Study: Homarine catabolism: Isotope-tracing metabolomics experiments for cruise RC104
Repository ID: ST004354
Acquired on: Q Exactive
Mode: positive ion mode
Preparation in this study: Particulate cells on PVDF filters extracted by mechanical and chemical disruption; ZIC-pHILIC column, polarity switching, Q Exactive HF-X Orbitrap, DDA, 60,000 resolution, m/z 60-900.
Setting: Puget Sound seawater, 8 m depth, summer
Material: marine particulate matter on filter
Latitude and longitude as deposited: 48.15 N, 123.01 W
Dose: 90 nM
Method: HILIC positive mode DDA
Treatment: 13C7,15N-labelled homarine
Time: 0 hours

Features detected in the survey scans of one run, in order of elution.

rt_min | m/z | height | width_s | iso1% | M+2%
1.60 | 610.3066 | 7.3e3 | 23 | - | -
1.63 | 91.0547 | 3.9e4 | 40 | - | -
1.63 | 309.2269 | 3.6e4 | 24 | - | -
1.63 | 384.2377 | 2.4e4 | 30 | - | -
1.63 | 300.2167 | 2.2e4 | 25 | - | -
1.63 | 392.1912 | 2.1e4 | 36 | - | -
1.63 | 408.2225 | 1.7e4 | 24 | - | -
1.63 | 331.1902 | 1.3e4 | 36 | - | -
1.63 | 406.2069 | 1.2e4 | 37 | - | -
1.63 | 234.1335 | 1.2e4 | 47 | - | -
1.63 | 243.0862 | 1.0e4 | 15 | - | -
1.63 | 382.2069 | 1.0e4 | 31 | - | -
1.63 | 231.1377 | 1.0e4 | 25 | - | -
1.63 | 424.3054 | 1.0e4 | 10 | - | -
1.63 | 452.2486 | 1.0e4 | 33 | - | -
1.63 | 173.0808 | 9.2e3 | 22 | - | -
1.63 | 179.1066 | 8.5e3 | 36 | - | -
1.63 | 209.1536 | 8.2e3 | 21 | - | -
1.63 | 406.2432 | 7.9e3 | 13 | - | -
1.63 | 654.3326 | 6.9e3 | 19 | - | -
1.63 | 612.3220 | 6.7e3 | 19 | - | -
1.65 | 251.1851 | 3.4e4 | 21 | - | -
1.65 | 84.0579 | 3.1e4 | 28 | - | -
1.65 | 294.1908 | 2.2e4 | 24 | - | -
1.65 | 131.0856 | 1.5e4 | 36 | - | -
1.65 | 380.2276 | 1.4e4 | 27 | - | -
1.65 | 147.0804 | 1.2e4 | 73 | - | -
1.65 | 512.2700 | 1.1e4 | 33 | - | -
1.65 | 241.1069 | 1.1e4 | 22 | - | -
1.65 | 362.1806 | 1.0e4 | 27 | - | -
1.65 | 219.1378 | 1.0e4 | 18 | - | -
1.65 | 145.1011 | 9.5e3 | 25 | - | -
1.65 | 364.2325 | 9.0e3 | 18 | - | -
1.65 | 137.0961 | 8.8e3 | 47 | - | -
1.65 | 318.1545 | 8.4e3 | 21 | - | -
1.65 | 338.2169 | 8.2e3 | 13 | - | -
1.65 | 373.1984 | 8.1e3 | 16 | - | -
1.65 | 408.1861 | 7.8e3 | 19 | - | -
1.65 | 510.2909 | 7.8e3 | 14 | - | -
1.65 | 323.1698 | 7.5e3 | 9 | - | -
1.65 | 478.2643 | 7.3e3 | 15 | - | -
1.68 | 478.2281 | 2.2e4 | 22 | - | -
1.68 | 290.1595 | 2.1e4 | 31 | - | -
1.68 | 412.2691 | 2.1e4 | 34 | - | -
1.68 | 211.0965 | 2.1e4 | 29 | - | -
1.68 | 460.2755 | 2.0e4 | 22 | - | -
1.68 | 291.1952 | 1.9e4 | 25 | - | -
1.68 | 123.0806 | 1.7e4 | 37 | - | -
1.68 | 229.1990 | 1.6e4 | 40 | - | -
1.68 | 254.1595 | 1.5e4 | 15 | - | -
1.68 | 322.1494 | 1.5e4 | 27 | - | -
1.68 | 117.0701 | 1.4e4 | 36 | - | -
1.68 | 336.2014 | 1.3e4 | 29 | - | -
1.68 | 552.3012 | 1.3e4 | 33 | - | -
1.68 | 452.2123 | 1.3e4 | 36 | - | -
1.68 | 450.2332 | 1.2e4 | 33 | - | -
1.68 | 233.1535 | 1.2e4 | 21 | - | -
1.68 | 362.2169 | 1.1e4 | 29 | - | -
1.68 | 135.0804 | 1.1e4 | 66 | - | -
1.68 | 324.2014 | 1.1e4 | 20 | - | -
1.68 | 378.2119 | 1.1e4 | 34 | - | -
1.68 | 318.1909 | 9.9e3 | 30 | - | -
1.68 | 149.0597 | 9.8e3 | 22 | - | -
1.68 | 237.1332 | 9.5e3 | 12 | - | -
1.68 | 181.1627 | 9.5e3 | 25 | - | -
1.68 | 305.1592 | 9.3e3 | 24 | - | -
1.68 | 191.1277 | 8.6e3 | 6 | - | -
1.68 | 466.2645 | 8.4e3 | 28 | - | -
1.68 | 346.2222 | 7.5e3 | 24 | - | -
1.68 | 158.1652 | 7.1e3 | 8 | - | -
1.68 | 269.2108 | 6.9e3 | 21 | - | -
1.68 | 221.1534 | 6.9e3 | 7 | - | -
1.68 | 287.1122 | 6.7e3 | 13 | - | -
1.68 | 370.2220 | 6.7e3 | 15 | - | -
1.71 | 321.1541 | 4.0e4 | 13 | - | -
1.71 | 366.2120 | 3.1e4 | 17 | - | -
1.71 | 372.2225 | 2.0e4 | 21 | - | -
1.71 | 350.1807 | 2.0e4 | 30 | - | -
1.71 | 221.1697 | 1.7e4 | 37 | - | -
1.71 | 416.2488 | 1.5e4 | 22 | - | -
1.71 | 340.1962 | 1.5e4 | 36 | - | -
1.71 | 343.1360 | 1.2e4 | 9 | - | -
1.71 | 155.1066 | 1.2e4 | 53 | - | -
1.71 | 506.2596 | 1.1e4 | 25 | - | -
1.71 | 482.2594 | 1.1e4 | 30 | - | -
1.71 | 552.2648 | 1.0e4 | 19 | - | -
1.71 | 330.2271 | 9.8e3 | 19 | - | -
1.71 | 398.2170 | 9.5e3 | 39 | - | -
1.71 | 222.1335 | 9.0e3 | 18 | - | -
1.71 | 159.1168 | 8.7e3 | 23 | - | -
1.71 | 239.1276 | 8.2e3 | 37 | - | -
1.71 | 496.2387 | 7.7e3 | 19 | - | -
1.71 | 151.0753 | 7.5e3 | 34 | - | -
1.71 | 371.1826 | 6.9e3 | 10 | - | -
1.73 | 306.1908 | 1.5e4 | 36 | - | -
1.73 | 340.2115 | 1.4e4 | 34 | - | -
1.73 | 121.1013 | 1.3e4 | 39 | - | -
1.73 | 291.1435 | 1.3e4 | 18 | - | -
1.73 | 436.2175 | 1.3e4 | 39 | - | -
1.73 | 115.0756 | 1.1e4 | 39 | - | -
1.73 | 261.1483 | 1.1e4 | 24 | - | -
1.73 | 354.1756 | 1.0e4 | 27 | - | -
1.73 | 249.1483 | 9.9e3 | 27 | - | -
1.73 | 303.1435 | 9.3e3 | 39 | - | -
1.73 | 298.1857 | 8.0e3 | 16 | - | -
1.73 | 175.1117 | 7.7e3 | 31 | - | -
1.73 | 116.1072 | 7.6e3 | 9 | - | -
1.75 | 279.1701 | 3.6e4 | 24 | - | -
1.75 | 292.1752 | 2.8e4 | 22 | - | -
1.75 | 375.2138 | 2.4e4 | 22 | - | -
1.75 | 105.0702 | 2.1e4 | 48 | - | -
1.75 | 97.0652 | 1.7e4 | 57 | - | -
1.75 | 181.0858 | 1.6e4 | 25 | - | -
1.75 | 216.1957 | 1.6e4 | 30 | - | -
1.75 | 113.0600 | 1.5e4 | 29 | - | -
1.75 | 149.1172 | 1.5e4 | 22 | - | -
1.75 | 177.1273 | 1.4e4 | 36 | - | -
1.75 | 480.2437 | 1.3e4 | 33 | - | -
1.75 | 272.1854 | 1.2e4 | 49 | - | -
1.75 | 133.1012 | 1.2e4 | 50 | - | -
1.75 | 209.1171 | 1.2e4 | 28 | - | -
1.75 | 380.1911 | 1.1e4 | 30 | - | -
1.75 | 181.1222 | 9.6e3 | 42 | - | -
1.75 | 213.1120 | 9.6e3 | 30 | - | -
1.75 | 281.1746 | 9.3e3 | 15 | - | -
1.75 | 358.2221 | 8.5e3 | 37 | - | -
1.75 | 207.1379 | 8.4e3 | 24 | - | -
1.75 | 274.2011 | 7.8e3 | 13 | - | -
1.75 | 141.0909 | 7.5e3 | 24 | - | -
1.78 | 394.2069 | 2.5e4 | 22 | - | -
1.78 | 524.2337 | 1.8e4 | 20 | - | -
1.78 | 422.2382 | 1.7e4 | 24 | - | -
1.78 | 314.1958 | 1.3e4 | 34 | - | -
1.78 | 169.1222 | 1.3e4 | 34 | - | -
1.78 | 163.0752 | 1.1e4 | 45 | - | -
1.78 | 276.1806 | 9.8e3 | 15 | - | -
1.78 | 211.1329 | 8.7e3 | 15 | - | -
1.78 | 93.0703 | 8.0e3 | 43 | - | -
1.78 | 322.1646 | 7.6e3 | 7 | - | -
1.78 | 466.2280 | 7.6e3 | 20 | - | -
1.78 | 139.0753 | 7.2e3 | 24 | - | -
1.80 | 328.1963 | 4.2e4 | 18 | - | -
1.80 | 196.1696 | 4.1e4 | 28 | - | -
1.80 | 210.1699 | 2.6e4 | 22 | - | -
1.80 | 432.2802 | 1.4e4 | 21 | - | -
1.80 | 390.1754 | 1.1e4 | 21 | - | -
1.80 | 191.1066 | 1.1e4 | 30 | - | -
1.80 | 73.0655 | 9.1e3 | 28 | - | -
1.80 | 536.1651 | 9.0e3 | 10 | - | -
1.80 | 151.1117 | 8.9e3 | 25 | - | -
1.80 | 314.2170 | 8.5e3 | 14 | - | -
1.80 | 270.1909 | 8.4e3 | 13 | - | -
1.80 | 267.1588 | 7.9e3 | 27 | - | -
1.80 | 205.1222 | 7.7e3 | 7 | - | -
1.80 | 418.2068 | 7.4e3 | 15 | - | -
1.83 | 193.1434 | 4.1e4 | 24 | - | -
1.83 | 246.2426 | 3.0e4 | 36 | - | -
1.83 | 441.3433 | 2.0e4 | 25 | - | -
1.83 | 187.0964 | 1.9e4 | 21 | - | -
1.83 | 532.2963 | 1.2e4 | 21 | - | -
1.83 | 312.2014 | 1.2e4 | 19 | - | -
1.83 | 149.0961 | 1.2e4 | 53 | - | -
1.83 | 290.1959 | 1.0e4 | 25 | - | -
1.83 | 223.1327 | 9.0e3 | 24 | - | -
1.83 | 258.1698 | 7.4e3 | 20 | - | -
1.85 | 388.2538 | 2.4e4 | 24 | - | -
1.85 | 326.1807 | 2.2e4 | 19 | - | -
1.85 | 123.1169 | 1.2e4 | 52 | - | -
1.85 | 454.2281 | 1.0e4 | 16 | - | -
1.85 | 111.0807 | 1.0e4 | 57 | - | -
1.85 | 399.2931 | 9.6e3 | 22 | - | -
1.85 | 195.1016 | 9.2e3 | 25 | - | -
1.85 | 101.0601 | 9.1e3 | 24 | - | -
1.85 | 200.1645 | 8.7e3 | 24 | - | -
1.88 | 249.1363 | 2.1e4 | 19 | - | -
1.88 | 328.2592 | 1.4e4 | 25 | - | -
1.88 | 160.0967 | 1.4e4 | 22 | - | -
1.88 | 260.1855 | 1.2e4 | 24 | - | -
1.88 | 227.1277 | 1.0e4 | 24 | - | -
1.88 | 280.1749 | 1.0e4 | 7 | - | -
1.88 | 428.2640 | 9.8e3 | 30 | - | -
1.88 | 442.3273 | 9.8e3 | 15 | - | -
1.88 | 171.1015 | 9.1e3 | 14 | - | -
1.88 | 440.2122 | 8.7e3 | 18 | - | -
1.88 | 125.0598 | 8.6e3 | 19 | - | -
1.90 | 342.2273 | 3.7e4 | 25 | - | -
1.90 | 344.2429 | 3.5e4 | 19 | - | -
1.90 | 109.1015 | 2.3e4 | 51 | - | -
1.90 | 107.0858 | 1.6e4 | 58 | - | -
1.90 | 512.2338 | 1.5e4 | 19 | - | -
1.90 | 197.1172 | 1.4e4 | 28 | - | -
1.90 | 313.1280 | 1.3e4 | 12 | - | -
1.90 | 259.1175 | 1.2e4 | 36 | - | -
1.90 | 193.1223 | 1.1e4 | 14 | - | -
1.90 | 327.2010 | 1.1e4 | 13 | - | -
1.90 | 229.1433 | 9.9e3 | 21 | - | -
1.90 | 408.1861 | 9.5e3 | 9 | - | -
1.90 | 107.0494 | 8.7e3 | 43 | - | -
1.90 | 139.1117 | 8.4e3 | 29 | - | -
1.90 | 278.2113 | 7.4e3 | 13 | - | -
